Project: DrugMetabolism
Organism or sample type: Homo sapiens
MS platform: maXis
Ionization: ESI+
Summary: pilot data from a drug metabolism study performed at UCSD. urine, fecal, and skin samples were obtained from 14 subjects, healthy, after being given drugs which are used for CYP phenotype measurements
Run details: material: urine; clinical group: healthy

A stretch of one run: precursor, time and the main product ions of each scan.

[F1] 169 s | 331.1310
105.067   1
120.073   1
137.124   1
142.939   1
149.057   12
150.060   1
180.046   1
181.992   1
221.148   1
226.023   1
243.039   1
255.134   1
257.110   1
258.134   2
265.146   1
266.122   1
272.145   3
273.158   3
283.128   4
293.139   2
297.142   1
298.151   3
299.159   1
301.081   1
315.097   1
316.106   4
329.117   1
331.130   100

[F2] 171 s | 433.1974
84.035   6
115.950   6
143.074   3
147.079   4
151.069   3
180.101   100
181.103   7
182.109   3
203.141   3
209.082   3
212.824   5
213.076   3
215.016   3
283.146   4
293.034   5
293.191   10
305.196   16
306.186   4
337.104   3
346.995   3
349.120   6
354.982   4
360.999   4
365.343   6
382.023   5
394.874   4
395.168   5
411.835   5

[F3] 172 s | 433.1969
120.077   3
139.092   4
153.032   5
175.113   4
180.100   100
181.103   12
182.109   3
184.951   4
219.136   3
221.141   8
237.106   3
239.141   4
244.093   4
257.153   3
262.106   3
289.195   5
305.191   25
306.191   6
310.961   3
331.156   4
333.948   5
382.134   3
391.064   6
393.004   7
406.852   4
410.220   5
428.911   3
431.188   4

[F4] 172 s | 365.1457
150.104   52
151.958   36
152.086   67
185.101   41
200.023   36
243.106   33
259.031   57
273.906   47
277.088   100
279.045   31
295.160   31
307.877   38
313.019   38
317.803   33
319.008   47
320.025   43
324.850   29
328.155   48
334.102   52
345.223   29
362.945   28

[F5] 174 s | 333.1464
121.085   5
136.070   5
147.110   4
148.051   5
149.057   100
150.085   21
151.094   6
152.945   6
154.094   4
159.112   5
166.085   5
177.161   5
180.048   5
182.065   28
184.066   8
199.058   6
211.121   6
240.849   5
247.055   5
255.090   5
258.113   4
299.162   9
300.167   11
304.867   5
313.162   8
331.129   72
331.228   13
333.146   48

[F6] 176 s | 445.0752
131.083   3
136.073   6
149.042   4
151.097   11
152.088   4
167.037   3
182.062   100
183.062   11
184.059   4
189.158   5
217.112   6
225.153   4
231.048   3
242.120   3
271.167   5
285.145   9
299.150   4
300.165   19
331.136   11
332.140   4
339.938   3
357.990   3
364.121   4
365.121   30
366.125   10
401.138   3
421.977   4
442.294   6

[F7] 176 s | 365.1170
148.079   31
151.097   28
164.921   26
180.071   46
180.103   100
181.106   29
182.058   46
194.128   20
204.940   41
206.177   36
235.040   30
243.094   47
257.152   25
260.003   40
262.944   28
266.150   18
285.180   22
302.982   20
303.056   26
305.180   30
333.009   31
346.013   30
363.059   24
363.184   32

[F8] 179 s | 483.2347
115.107   4
136.105   4
181.108   4
182.091   5
182.117   48
183.120   6
195.060   7
217.012   6
247.178   11
289.201   7
289.230   6
307.201   100
308.210   7
334.166   5
353.259   7
358.143   7
364.043   4
365.035   4
378.907   8
398.015   5
408.068   6
427.175   4
438.035   4
449.143   6
463.208   5
468.253   5
479.543   5
483.235   6

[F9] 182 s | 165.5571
84.954   100
103.026   55
105.030   57
117.054   43
121.098   39
125.057   46
125.965   34
126.064   61
142.053   34
157.051   57

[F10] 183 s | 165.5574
84.956   94
100.063   44
101.064   65
103.026   100
105.029   41
106.010   56
107.086   44
124.060   41
125.015   43
125.057   94
125.986   65
126.062   74
127.072   39
130.058   67
138.068   31
139.074   31
143.993   70
147.038   52
147.069   31
157.039   81
164.054   48

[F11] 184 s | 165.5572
84.956   100
126.067   79
137.054   81
141.002   67
143.999   64

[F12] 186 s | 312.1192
85.023   16
121.092   6
149.057   29
149.090   2
150.092   3
157.085   2
167.111   3
182.100   2
190.964   3
196.951   2
204.035   3
210.945   3
221.107   2
229.027   2
251.124   9
252.123   2
252.903   2
253.143   2
273.086   2
277.148   5
286.911   3
310.201   51
310.256   2
312.120   100

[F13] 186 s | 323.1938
122.030   7
159.073   11
175.068   7
191.063   15
198.949   7
209.104   6
213.122   15
216.150   11
227.141   14
233.025   11
235.042   9
235.082   9
241.148   6
251.006   11
258.106   9
260.124   8
261.107   8
263.073   7
264.050   11
279.244   9
287.161   7
287.222   11
288.237   7
305.230   6
316.984   11
321.246   10
321.288   10
323.197   100

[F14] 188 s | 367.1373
83.081   3
155.019   4
181.007   9
191.125   6
199.020   5
201.050   6
209.986   8
213.010   7
214.015   3
227.087   4
229.078   3
243.103   4
260.916   5
274.142   4
287.200   5
302.882   3
309.271   3
314.887   4
316.711   6
325.996   3
333.900   3
350.107   4
365.136   100
367.141   34

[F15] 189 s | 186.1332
79.016   6
99.058   5
112.899   4
127.090   8
129.090   6
143.044   5
145.098   14
146.961   5
148.083   4
163.113   100
166.915   3
181.121   20
182.127   6

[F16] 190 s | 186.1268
75.021   10
78.995   7
127.086   5
141.949   5
145.103   12
145.930   9
146.114   7
147.136   6
153.056   5
163.112   100
163.941   7
164.112   10
165.052   7
165.123   6
179.989   9
181.125   5
186.128   10

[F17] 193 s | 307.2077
122.095   8
123.006   3
126.089   3
140.006   4
164.107   7
166.967   5
170.064   4
171.013   4
175.971   5
180.107   4
182.115   100
183.115   4
184.119   5
222.901   3
224.107   4
224.122   5
247.137   3
247.181   25
248.194   3
253.961   3
260.878   4
265.988   5
271.017   7
283.025   3
289.192   8
302.179   3
302.898   5
305.163   7

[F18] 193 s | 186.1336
75.014   8
83.079   6
89.037   8
93.024   11
97.097   6
99.057   6
127.035   9
127.090   38
145.100   22
145.927   5
163.115   100
164.056   10
164.121   16
165.105   6
181.120   15
181.950   6

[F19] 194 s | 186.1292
75.021   10
84.955   4
93.031   5
102.970   5
116.992   6
121.060   6
127.088   18
127.107   5
134.999   3
142.004   4
145.095   19
146.956   6
153.089   6
163.112   100
167.074   6
172.952   4
176.994   5
179.914   6
180.996   4
181.035   8
181.124   26
182.133   5
184.000   5
186.127   4

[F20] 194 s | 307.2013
83.077   3
107.066   2
109.025   2
122.092   9
126.088   2
137.007   2
147.078   2
152.999   1
164.106   4
165.089   2
165.109   3
180.100   4
181.113   4
181.898   3
182.117   100
182.214   3
183.120   14
184.117   2
193.088   2
247.182   34
250.044   2
283.029   2
286.135   2
289.192   4
290.201   2
291.170   2
305.206   2
307.201   65

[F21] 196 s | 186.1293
89.033   4
97.044   6
107.048   4
113.962   6
126.031   6
128.946   4
145.101   12
145.931   5
146.106   13
150.972   4
158.000   6
163.003   4
163.112   100
164.112   13
165.109   4
180.019   5
181.123   25
181.948   13

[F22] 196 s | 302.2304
85.007   40
85.023   100
109.097   24
144.096   36
158.931   33
167.101   44
174.967   39
194.972   46
197.957   39
213.855   24
225.162   30
233.053   34
243.147   33
243.165   39
250.885   36
267.092   33
279.083   67
281.047   29
285.133   40

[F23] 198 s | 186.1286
75.024   22
77.019   4
83.083   6
127.091   47
128.955   5
145.100   21
146.109   4
146.958   9
147.098   4
163.047   9
163.113   100
164.113   18
165.110   7
181.124   11
181.151   9
181.950   5
186.129   18

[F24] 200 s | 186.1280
89.034   10
99.059   7
103.938   5
107.049   6
116.966   3
127.092   6
144.992   6
145.101   16
146.107   6
146.956   5
161.109   6
163.040   7
163.112   100
164.115   11
179.975   5
181.125   33
182.097   5
186.129   11

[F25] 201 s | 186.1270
78.999   8
95.009   6
127.089   19
143.998   9
145.100   28
145.943   15
146.100   13
163.114   100
164.114   8
181.125   20
181.144   9
181.951   5
186.126   23

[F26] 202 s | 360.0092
81.062   10
105.028   7
137.095   6
155.146   6
156.145   5
163.071   15
164.072   6
181.143   6
235.171   4
258.917   6
260.765   7
267.051   5
318.867   5
327.947   6
327.991   8
354.147   4
357.278   6
358.261   100

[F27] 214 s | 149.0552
105.028   20
129.950   5
131.923   7
149.058   100

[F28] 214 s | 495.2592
137.092   2
141.020   3
165.127   3
229.037   3
255.213   5
260.970   2
273.222   6
274.225   2
283.192   2
301.214   10
319.022   3
319.226   100
319.840   2
320.230   25
321.233   4
334.258   4
337.112   7
337.244   5
338.190   3
348.061   3
383.715   4
396.943   2
419.844   3
443.522   2
444.532   3
450.845   2
457.187   3
464.170   4

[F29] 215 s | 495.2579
118.990   4
164.080   4
191.143   7
199.150   5
255.202   7
273.226   8
283.031   8
297.052   5
301.215   15
318.903   4
319.228   100
320.234   18
323.013   6
323.202   5
337.096   8
338.090   5
358.842   4
371.097   5
371.987   5
391.039   5
398.821   6
406.820   6
439.947   5
453.029   8
468.144   6
468.253   5
492.269   17
493.276   13

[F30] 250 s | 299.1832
115.957   2
124.990   4
169.966   3
215.075   3
221.153   4
230.871   2
249.041   4
253.175   2
259.908   2
276.972   3
282.910   4
284.877   3
286.029   4
297.290   3
299.183   100

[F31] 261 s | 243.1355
98.985   8
181.935   3
188.128   4
215.017   5
233.001   3
243.135   100

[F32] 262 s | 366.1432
243.100   8
260.997   8
277.009   10
282.913   9
285.069   9
311.078   8
321.123   10
366.139   100

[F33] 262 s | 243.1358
185.044   7
206.986   6
211.015   6
243.135   100

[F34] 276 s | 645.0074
177.028   67
355.080   73
503.823   64
517.066   64
525.018   70
538.699   61
557.012   48
559.168   61
560.994   91
569.297   61
585.062   100
589.768   79
622.032   52
642.300   55
642.869   79

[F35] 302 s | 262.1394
143.084   100
171.090   73
184.068   59
245.137   62

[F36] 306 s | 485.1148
184.889   5
221.124   5
273.085   5
274.976   4
296.159   4
365.151   3
379.232   3
394.324   4
441.124   5
443.213   3
445.729   5
467.152   3
479.155   4
482.298   4
483.074   4
485.117   100

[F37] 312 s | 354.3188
76.998   9
80.941   6
95.011   16
99.059   16
100.056   15
101.037   19
113.074   8
117.070   11
131.096   9
141.073   7
189.161   7
209.224   8
229.202   5
283.246   7
295.286   8
308.901   6
313.288   17
313.985   5
314.292   9
331.300   100
332.278   9
332.305   35
349.313   6
350.308   13
352.002   12
354.318   78

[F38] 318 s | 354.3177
77.001   7
79.018   14
80.016   8
81.011   8
85.056   8
85.096   7
95.014   7
96.010   8
107.053   6
113.082   12
129.070   8
131.085   20
153.094   7
182.206   9
183.062   6
198.150   5
225.206   7
227.109   6
301.256   9
311.274   7
313.294   16
314.297   9
316.276   6
331.182   5
331.302   100
332.310   30
333.317   6
338.269   7

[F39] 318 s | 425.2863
180.988   8
265.252   12
315.133   8
325.892   6
331.095   5
331.204   5
367.179   5
383.812   7
388.676   10
409.104   5
417.071   5
422.896   5
423.250   6
423.300   5
425.291   100

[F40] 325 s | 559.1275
125.080   2
170.080   3
175.042   3
195.091   2
223.075   3
269.989   4
301.073   2
317.070   3
338.090   2
355.064   3
357.068   8
358.075   4
371.109   5
372.087   2
374.109   4
382.790   3
393.089   2
398.978   2
473.932   3
488.497   4
512.741   2
513.289   3
540.793   2
540.985   3
543.011   3
552.045   2
557.007   2
559.132   100

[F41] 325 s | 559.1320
80.941   2
207.005   1
221.194   1
223.063   3
225.037   2
225.062   2
226.036   2
226.061   1
229.087   1
246.013   1
286.988   1
287.006   1
297.082   1
299.078   1
300.062   2
337.100   2
342.011   1
357.073   4
358.065   2
371.104   2
373.097   4
374.100   3
440.291   1
447.119   1
456.984   1
544.511   1
556.844   1
559.132   100

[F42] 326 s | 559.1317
164.917   2
192.997   2
223.041   3
223.067   5
224.065   1
225.044   3
282.055   2
299.066   2
300.089   2
338.116   2
356.069   2
357.063   7
358.070   3
372.087   2
373.098   6
374.091   2
376.086   2
383.018   2
445.245   2
457.150   2
497.368   2
501.139   2
509.203   3
515.177   2
518.843   2
543.280   2
557.117   2
559.134   100

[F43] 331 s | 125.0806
74.933   43
84.038   43
102.948   88
115.947   43
116.974   100

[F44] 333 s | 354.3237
77.001   5
95.011   5
99.064   8
117.069   7
123.039   10
131.090   12
148.086   7
152.104   7
168.111   4
235.246   4
245.230   7
282.142   8
295.281   15
313.291   25
328.820   5
331.304   100
331.688   4
332.305   8
332.348   7
347.301   7
349.316   5
351.837   9
354.321   18

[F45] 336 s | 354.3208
75.020   8
77.000   7
82.940   7
95.014   11
98.098   7
101.039   9
113.075   8
118.073   12
129.069   14
130.073   11
131.088   7
147.078   13
162.904   7
196.050   11
197.158   7
207.009   8
213.072   8
257.231   12
296.301   8
313.288   28
314.292   9
319.302   9
331.208   9
331.303   100
332.310   15
349.313   12
350.235   8
354.319   95

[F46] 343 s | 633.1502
182.891   4
184.888   6
223.062   5
224.062   12
227.035   4
257.187   4
267.003   4
268.995   3
287.013   6
307.173   5
337.114   4
359.033   4
371.098   8
372.114   7
373.014   5
373.103   6
374.095   15
375.101   8
416.688   4
431.054   5
446.107   6
503.180   4
503.862   4
530.467   4
579.326   4
623.416   5
630.305   4
633.150   100

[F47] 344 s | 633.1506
167.059   2
223.063   3
224.062   1
225.055   3
282.050   1
283.054   4
287.014   1
298.078   1
299.073   1
300.059   2
301.062   2
337.120   1
355.075   2
356.076   3
357.068   9
358.068   3
361.018   2
371.104   6
372.101   6
373.104   11
374.101   3
375.105   2
429.081   2
430.087   2
431.085   1
434.134   1
447.121   2
633.148   100

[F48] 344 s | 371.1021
91.053   15
92.051   11
139.094   9
149.041   20
155.058   7
220.080   9
224.096   8
227.041   8
265.213   8
268.000   7
268.993   7
283.018   10
283.044   8
285.010   100
285.807   7
286.009   21
295.217   7
298.089   8
299.055   27
303.014   10
311.293   9
353.825   9
354.893   9
355.073   86
356.071   60
357.084   11
369.211   10
371.104   10

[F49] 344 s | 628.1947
207.030   8
223.063   32
224.070   4
225.041   23
227.045   5
267.002   5
281.052   10
285.009   16
287.006   7
297.082   20
299.060   23
300.068   8
336.263   4
355.071   65
356.070   30
357.067   17
359.031   17
371.102   100
372.102   45
373.095   13
374.095   5
429.086   15
430.090   5
445.120   32
446.120   5
446.144   5
447.127   5
625.039   8

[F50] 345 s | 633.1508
82.928   2
169.047   2
223.060   6
224.060   2
225.064   4
266.997   2
281.051   2
283.056   2
284.991   2
297.085   4
300.064   2
301.057   2
355.071   5
356.044   2
356.072   3
357.068   11
358.070   3
361.025   2
371.102   3
372.107   7
373.099   12
374.090   5
409.141   2
431.083   3
447.115   4
487.427   2
631.103   2
633.149   100

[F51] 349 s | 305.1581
85.105   6
160.058   8
189.160   6
194.887   5
207.012   6
209.892   5
239.895   7
261.141   5
262.900   6
280.899   17
288.180   6
303.036   6
303.253   5
305.156   100
